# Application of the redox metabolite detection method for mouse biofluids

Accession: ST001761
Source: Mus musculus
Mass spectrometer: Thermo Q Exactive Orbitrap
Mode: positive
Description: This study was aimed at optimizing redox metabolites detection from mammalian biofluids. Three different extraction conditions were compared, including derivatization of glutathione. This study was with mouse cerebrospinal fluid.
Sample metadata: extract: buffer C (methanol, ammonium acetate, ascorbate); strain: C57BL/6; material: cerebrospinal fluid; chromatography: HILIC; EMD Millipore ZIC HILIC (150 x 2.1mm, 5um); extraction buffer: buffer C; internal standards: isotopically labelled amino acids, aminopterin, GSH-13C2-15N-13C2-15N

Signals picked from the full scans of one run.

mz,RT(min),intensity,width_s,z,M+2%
291.252,3.84,4.2e4,143,-,-
444.308,3.84,3.9e4,142,-,-
356.221,3.84,3.2e4,53,-,-
139.075,3.84,3.2e4,69,-,-
336.105,3.84,3.1e4,12,-,-
496.420,3.84,3.0e4,23,-,-
360.977,3.84,3.0e4,17,-,-
461.272,3.84,2.8e4,9,-,-
174.112,3.84,2.7e4,41,-,-
189.148,3.84,2.5e4,51,-,-
369.351,3.84,2.5e4,44,-,-
272.258,3.84,2.2e4,20,-,-
186.196,3.84,2.0e4,11,-,-
535.264,3.86,3.0e4,100,-,-
441.162,3.86,3.0e4,18,-,-
227.175,3.86,2.3e4,12,-,-
343.187,3.86,2.3e4,11,-,-
157.086,3.86,1.8e4,15,-,-
220.177,3.89,3.4e4,243,-,-
338.341,3.89,2.2e4,12,-,-
277.179,3.89,2.0e4,11,-,-
257.076,3.91,4.1e4,24,-,-
180.159,3.91,2.8e4,36,-,-
232.154,3.91,2.3e4,15,-,-
929.833,3.94,4.0e4,71,-,-
279.180,3.94,2.9e4,14,-,-
122.096,3.94,2.8e4,30,-,-
185.117,3.94,2.7e4,8,-,-
657.584,3.94,2.5e4,75,-,-
200.201,3.94,1.8e4,8,-,-
906.844,3.96,6.4e4,143,-,-
901.802,3.96,4.1e4,146,-,-
141.066,3.96,2.4e4,29,-,-
127.112,3.96,2.2e4,27,-,-
179.997,3.96,2.0e4,12,-,-
358.201,3.99,4.3e4,299,-,-
654.565,3.99,3.6e4,160,-,-
782.720,3.99,2.9e4,88,-,-
372.319,3.99,2.9e4,30,-,-
171.076,3.99,2.6e4,21,-,-
376.305,3.99,2.3e4,12,-,-
432.387,3.99,2.2e4,15,-,-
249.206,3.99,1.8e4,11,-,-
766.689,4.01,3.3e4,112,-,-
300.201,4.01,3.0e4,81,-,-
658.508,4.01,2.9e4,15,-,-
521.380,4.01,2.7e4,11,-,-
127.075,4.01,2.3e4,72,-,-
629.553,4.01,2.2e4,35,-,-
103.956,4.04,2.3e4,15,-,-
521.439,4.04,2.2e4,8,-,-
111.055,4.04,2.0e4,38,-,-
281.185,4.06,7.6e4,98,-,-
404.235,4.06,3.6e4,175,-,-
846.751,4.06,3.1e4,127,-,-
890.814,4.06,3.0e4,88,-,-
892.828,4.06,2.6e4,11,-,-
439.381,4.06,2.4e4,17,-,-
118.068,4.06,2.3e4,53,-,-
173.165,4.09,7.0e4,339,-,-
780.704,4.09,2.6e4,57,-,-
236.113,4.09,2.3e4,15,-,-
156.065,4.09,2.3e4,6,-,-
472.362,4.09,2.2e4,14,-,-
225.196,4.09,2.1e4,12,-,-
194.154,4.11,2.4e4,15,-,-
626.534,4.11,2.2e4,23,-,-
686.200,4.11,2.2e4,35,-,-
136.062,4.14,6.6e4,50,-,-
120.044,4.14,2.4e4,42,-,-
185.117,4.16,2.2e4,21,-,-
366.321,4.16,2.2e4,63,-,-
251.211,4.16,2.1e4,12,-,-
933.863,4.19,4.0e4,154,-,-
337.143,4.19,3.6e4,140,-,-
493.349,4.19,3.0e4,23,-,-
809.740,4.19,2.9e4,38,-,-
183.102,4.19,2.6e4,29,-,-
332.005,4.19,2.6e4,26,-,-
138.055,4.19,2.6e4,30,-,-
384.253,4.19,2.2e4,18,-,-
445.334,4.19,2.2e4,8,-,-
74.099,4.19,2.1e4,15,-,-
411.179,4.19,2.0e4,11,-,-
172.141,4.21,3.5e4,158,-,-
362.210,4.21,3.2e4,152,-,-
853.800,4.21,3.0e4,113,-,-
821.739,4.21,2.8e4,68,-,-
160.133,4.21,2.6e4,15,-,-
158.173,4.21,2.5e4,30,-,-
203.143,4.21,2.3e4,33,-,-
182.165,4.21,1.9e4,14,-,-
74.060,4.24,2.8e4,48,-,-
118.065,4.24,1.9e4,12,-,-
239.128,4.24,1.9e4,9,-,-
212.164,4.26,2.6e4,41,-,-
238.180,4.26,2.5e4,116,-,-
234.149,4.26,2.5e4,17,-,-
165.113,4.26,2.3e4,23,-,-
217.107,4.26,2.0e4,20,-,-
245.026,4.26,2.0e4,11,-,-
241.133,4.26,1.8e4,11,-,-
880.825,4.29,3.2e4,110,-,-
285.200,4.29,3.0e4,87,-,-
305.171,4.29,2.5e4,32,-,-
99.055,4.29,2.4e4,33,-,-
926.812,4.29,2.3e4,6,-,-
448.350,4.29,2.2e4,36,-,-
294.263,4.29,2.0e4,12,-,-
157.122,4.29,1.9e4,21,-,-
446.975,4.31,5.8e4,21,-,-
156.948,4.31,4.2e4,24,-,-
907.847,4.31,3.7e4,97,-,-
180.102,4.31,3.1e4,26,-,-
178.972,4.31,2.7e4,21,-,-
223.063,4.31,2.3e4,15,-,-
160.181,4.31,2.1e4,26,-,-
395.355,4.31,2.0e4,12,-,-
103.956,4.31,1.8e4,9,-,-
279.180,4.34,2.4e4,113,-,-
184.097,4.34,2.2e4,9,-,-
479.001,4.36,4.7e4,20,-,-
124.039,4.36,3.0e4,220,-,-
496.420,4.36,2.9e4,152,-,-
111.117,4.36,2.5e4,24,-,-
248.142,4.36,2.2e4,18,-,-
156.991,4.39,1.8e4,15,-,-
710.627,4.39,1.8e4,21,-,-
202.107,4.41,4.8e4,26,-,-
229.086,4.41,2.6e4,68,-,-
416.214,4.41,2.6e4,20,-,-
417.376,4.41,2.3e4,23,-,-
143.081,4.44,6.4e4,24,-,-
355.284,4.44,3.6e4,278,-,-
738.659,4.44,2.9e4,11,-,-
256.175,4.44,2.9e4,51,-,-
90.091,4.44,2.8e4,24,-,-
425.364,4.44,2.6e4,77,-,-
811.755,4.44,2.4e4,35,-,-
338.341,4.44,2.2e4,21,-,-
180.159,4.44,2.1e4,18,-,-
298.184,4.46,4.0e4,30,-,-
197.154,4.46,2.6e4,36,-,-
759.220,4.46,2.6e4,12,-,-
160.120,4.46,2.2e4,26,-,-
112.039,4.46,1.9e4,14,-,-
143.040,4.49,2.8e4,33,-,-
127.087,4.49,2.3e4,15,-,-
153.127,4.51,2.7e4,86,-,-
242.222,4.54,6.8e4,50,-,-
432.237,4.54,4.7e4,238,-,-
190.050,4.54,4.1e4,291,-,-
304.205,4.54,3.6e4,20,-,-
278.247,4.54,3.4e4,36,-,-
600.467,4.54,2.9e4,20,-,-
287.221,4.54,2.7e4,15,-,-
160.181,4.54,2.5e4,17,-,-
892.827,4.54,2.3e4,15,-,-
356.221,4.54,2.2e4,17,-,-
370.431,4.56,3.3e4,119,-,-
410.186,4.56,2.9e4,163,-,-
293.195,4.56,2.5e4,32,-,-
839.785,4.56,2.3e4,50,-,-
186.076,4.56,2.3e4,17,-,-
200.201,4.56,2.2e4,29,-,-
377.326,4.56,2.1e4,23,-,-
376.305,4.56,2.0e4,23,-,-
174.112,4.59,2.4e4,35,-,-
464.143,4.59,2.3e4,9,-,-
806.720,4.59,2.0e4,14,-,-
283.165,4.61,2.6e4,26,-,-
314.146,4.61,2.5e4,32,-,-
417.238,4.64,1.9e4,11,-,-
322.910,4.67,3.8e4,80,-,-
616.477,4.67,3.1e4,50,-,-
125.107,4.67,2.8e4,75,-,-
123.080,4.67,2.7e4,116,-,-
74.098,4.69,4.6e4,15,-,-
136.048,4.69,3.4e4,20,-,-
154.086,4.69,2.1e4,14,-,-
405.299,4.69,2.1e4,32,-,-
292.284,4.69,2.1e4,12,-,-
227.175,4.72,3.2e4,59,-,-
448.350,4.72,2.6e4,50,-,-
72.081,4.72,2.2e4,23,-,-
191.128,4.72,2.0e4,9,-,-
227.125,4.74,4.0e4,9,-,-
166.072,4.74,3.8e4,21,-,-
99.055,4.74,2.5e4,26,-,-
436.304,4.74,2.5e4,39,-,-
139.075,4.74,2.5e4,75,-,-
369.351,4.74,2.3e4,59,-,-
663.452,4.74,2.2e4,39,-,-
195.138,4.77,2.2e4,11,-,-
211.169,4.79,3.4e4,115,-,-
143.040,4.79,3.0e4,74,-,-
212.164,4.79,2.8e4,92,-,-
483.408,4.79,2.8e4,48,-,-
317.149,4.79,2.7e4,118,-,-
304.205,4.79,2.7e4,9,-,-
710.627,4.79,2.5e4,12,-,-
166.107,4.79,2.4e4,39,-,-
795.724,4.79,2.0e4,15,-,-
196.126,4.82,3.3e4,124,-,-
333.299,4.82,3.1e4,140,-,-
198.112,4.82,2.8e4,89,-,-
154.134,4.82,2.4e4,12,-,-
461.272,4.82,2.4e4,53,-,-
248.142,4.82,2.2e4,11,-,-
170.117,4.84,2.7e4,75,-,-
685.202,4.84,2.4e4,26,-,-
809.739,4.84,2.2e4,21,-,-
284.294,4.84,2.2e4,21,-,-
294.263,4.84,2.1e4,81,-,-
229.086,4.84,2.1e4,12,-,-
371.162,4.84,1.9e4,18,-,-
464.143,4.87,2.4e4,15,-,-
759.219,4.87,2.2e4,20,-,-
289.040,4.89,2.1e4,8,-,-
220.077,4.92,6.2e4,21,-,-
141.066,4.92,3.8e4,63,-,-
252.159,4.92,3.6e4,109,-,-
252.123,4.92,3.1e4,276,-,-
445.119,4.92,2.7e4,48,-,-
288.253,4.92,2.6e4,24,-,-
411.179,4.92,2.4e4,12,-,-
278.247,4.92,2.3e4,24,-,-
241.133,4.92,2.2e4,26,-,-
82.014,4.92,2.0e4,15,-,-
111.081,4.94,4.2e4,21,-,-
140.079,4.94,2.5e4,12,-,-
416.214,4.94,2.4e4,33,-,-
260.069,4.94,2.1e4,12,-,-
527.434,4.94,1.9e4,11,-,-
189.149,4.97,2.3e4,18,-,-
158.090,4.97,1.8e4,14,-,-
229.154,4.99,4.4e4,15,-,-
202.035,4.99,3.1e4,57,-,-
141.139,4.99,2.7e4,92,-,-
122.096,4.99,2.4e4,27,-,-
832.238,4.99,2.3e4,15,-,-
197.154,4.99,2.3e4,57,-,-
797.740,4.99,2.3e4,12,-,-
223.063,4.99,2.2e4,33,-,-
111.055,4.99,2.2e4,6,-,-
234.917,5.02,3.2e4,80,-,-
118.068,5.02,2.9e4,72,-,-
183.102,5.02,2.8e4,98,-,-
115.075,5.02,2.7e4,47,-,-
361.221,5.02,1.9e4,6,-,-
225.196,5.04,2.8e4,214,-,-
229.199,5.04,2.4e4,8,-,-
478.388,5.04,2.3e4,38,-,-
74.060,5.04,2.1e4,21,-,-
332.005,5.07,2.7e4,63,-,-
329.159,5.07,2.6e4,32,-,-
230.175,5.07,2.6e4,36,-,-
91.054,5.07,2.1e4,15,-,-
332.999,5.07,2.1e4,15,-,-
201.087,5.09,2.8e4,44,-,-
144.175,5.09,2.5e4,20,-,-
539.163,5.09,2.2e4,11,-,-
270.279,5.09,2.1e4,26,-,-
314.146,5.09,1.9e4,9,-,-
510.311,5.12,3.2e4,180,-,-
278.268,5.12,2.9e4,205,-,-
189.148,5.12,2.7e4,50,-,-
109.101,5.12,2.7e4,231,-,-
203.143,5.12,2.4e4,50,-,-
185.154,5.12,2.2e4,32,-,-
621.439,5.14,3.9e4,110,-,-
752.513,5.14,3.4e4,95,-,-
417.376,5.14,2.8e4,100,-,-
168.946,5.14,2.5e4,48,-,-
125.107,5.14,2.3e4,27,-,-
425.364,5.14,2.2e4,36,-,-
376.305,5.14,2.1e4,21,-,-
158.190,5.17,3.2e4,66,-,-
168.138,5.17,2.6e4,94,-,-
221.110,5.17,2.6e4,15,-,-
527.434,5.17,2.2e4,11,-,-
796.540,5.17,1.9e4,11,-,-
131.086,5.19,2.5e4,26,-,-
304.899,5.19,2.4e4,48,-,-
361.222,5.19,2.3e4,6,-,-
120.044,5.19,2.1e4,20,-,-
138.043,5.19,1.9e4,12,-,-
173.154,5.22,3.1e4,299,-,-
193.122,5.22,2.7e4,109,-,-
142.086,5.22,2.4e4,26,-,-
658.509,5.24,2.3e4,14,-,-
185.117,5.24,2.2e4,21,-,-
760.218,5.24,1.8e4,18,-,-
305.171,5.24,1.7e4,12,-,-
112.050,5.27,6.5e4,20,-,-
127.112,5.27,3.4e4,30,-,-
263.110,5.27,3.4e4,17,-,-
229.199,5.27,2.8e4,44,-,-
173.119,5.27,2.7e4,51,-,-
99.055,5.27,2.6e4,8,-,-
356.221,5.27,2.4e4,33,-,-
464.144,5.27,2.3e4,9,-,-
272.258,5.27,2.1e4,29,-,-
229.086,5.27,2.1e4,27,-,-
227.175,5.27,2.0e4,15,-,-
154.086,5.29,2.5e4,11,-,-
193.159,5.29,2.1e4,23,-,-
175.002,5.29,1.8e4,12,-,-
131.118,5.29,1.7e4,11,-,-
72.081,5.32,3.0e4,95,-,-
228.098,5.32,2.6e4,14,-,-
277.237,5.34,2.6e4,87,-,-
181.122,5.37,2.7e4,62,-,-
155.047,5.37,2.1e4,14,-,-
336.105,5.37,1.8e4,14,-,-
173.092,5.39,7.1e4,21,-,-
115.075,5.39,2.2e4,23,-,-
239.128,5.39,2.2e4,14,-,-
79.021,5.39,1.7e4,12,-,-
226.097,5.42,2.5e4,63,-,-
174.112,5.42,1.9e4,17,-,-
372.319,5.44,2.3e4,32,-,-
74.098,5.47,4.0e4,30,-,-
240.180,5.47,3.6e4,107,-,-
165.062,5.47,3.2e4,17,-,-
360.977,5.47,2.7e4,32,-,-
75.093,5.47,2.7e4,53,-,-
616.477,5.49,3.0e4,38,-,-
316.188,5.49,2.9e4,18,-,-
111.055,5.49,2.4e4,48,-,-
169.086,5.49,2.3e4,47,-,-
411.179,5.49,2.0e4,48,-,-
537.355,5.49,2.0e4,17,-,-
194.154,5.49,1.9e4,21,-,-
248.142,5.49,1.9e4,17,-,-
74.060,5.49,1.8e4,6,-,-
136.076,5.49,1.7e4,11,-,-
181.040,5.52,2.7e4,18,-,-
405.299,5.52,2.5e4,59,-,-
464.144,5.52,2.2e4,18,-,-
235.154,5.52,2.0e4,30,-,-
138.055,5.52,1.9e4,41,-,-
234.149,5.52,1.8e4,30,-,-
522.384,5.55,2.5e4,26,-,-
425.287,5.55,2.5e4,14,-,-
483.408,5.55,2.3e4,23,-,-
293.195,5.55,2.1e4,21,-,-
180.110,5.55,2.0e4,9,-,-
143.154,5.57,7.5e4,47,-,-
493.349,5.57,6.4e4,24,1,-
117.139,5.57,5.0e4,29,-,-
665.465,5.57,4.1e4,69,-,-
413.266,5.57,3.9e4,17,-,-
183.138,5.57,2.6e4,27,-,-
540.446,5.57,2.6e4,44,-,-
121.072,5.57,2.3e4,12,-,-
571.460,5.57,2.2e4,17,-,-
509.323,5.57,2.1e4,14,-,-
284.294,5.57,2.1e4,12,-,-
907.770,5.57,2.0e4,14,-,-
834.752,5.57,1.7e4,14,-,-
304.205,5.60,2.5e4,33,-,-
426.209,5.60,2.5e4,30,-,-
160.120,5.60,2.4e4,62,-,-
183.083,5.60,2.2e4,20,-,-
200.201,5.60,2.1e4,15,-,-
344.227,5.60,1.9e4,32,-,-
708.512,5.60,1.8e4,32,-,-
209.165,5.60,1.6e4,15,-,-
138.116,5.62,4.9e4,24,-,-
226.159,5.62,3.7e4,92,-,-
141.066,5.62,2.1e4,14,-,-
539.163,5.62,2.0e4,20,-,-
86.096,5.65,5.6e4,21,-,-
140.107,5.67,2.0e4,26,-,-
408.272,5.70,7.5e4,374,-,-
906.842,5.70,3.2e4,18,-,-
125.107,5.70,3.0e4,56,-,-
654.565,5.70,2.4e4,14,-,-
214.191,5.70,2.3e4,20,-,-
167.154,5.70,2.3e4,42,-,-
388.341,5.70,2.2e4,15,-,-
852.796,5.70,2.1e4,26,-,-
658.508,5.70,2.1e4,17,-,-
527.434,5.70,2.1e4,44,-,-
317.149,5.70,1.9e4,9,-,-
712.643,5.70,1.9e4,17,-,-
257.222,5.70,1.7e4,11,-,-
224.083,5.72,6.4e4,9,-,-
99.055,5.72,2.6e4,18,-,-
154.086,5.72,2.3e4,21,-,-
142.086,5.72,2.3e4,15,-,-
114.066,5.72,2.1e4,11,-,-
685.615,5.72,2.0e4,12,-,-
340.268,5.72,1.9e4,14,-,-
300.201,5.72,1.9e4,17,-,-
136.112,5.72,1.8e4,21,-,-
220.133,5.72,1.6e4,15,-,-
247.042,5.75,4.8e4,48,-,-
223.063,5.75,2.1e4,30,-,-
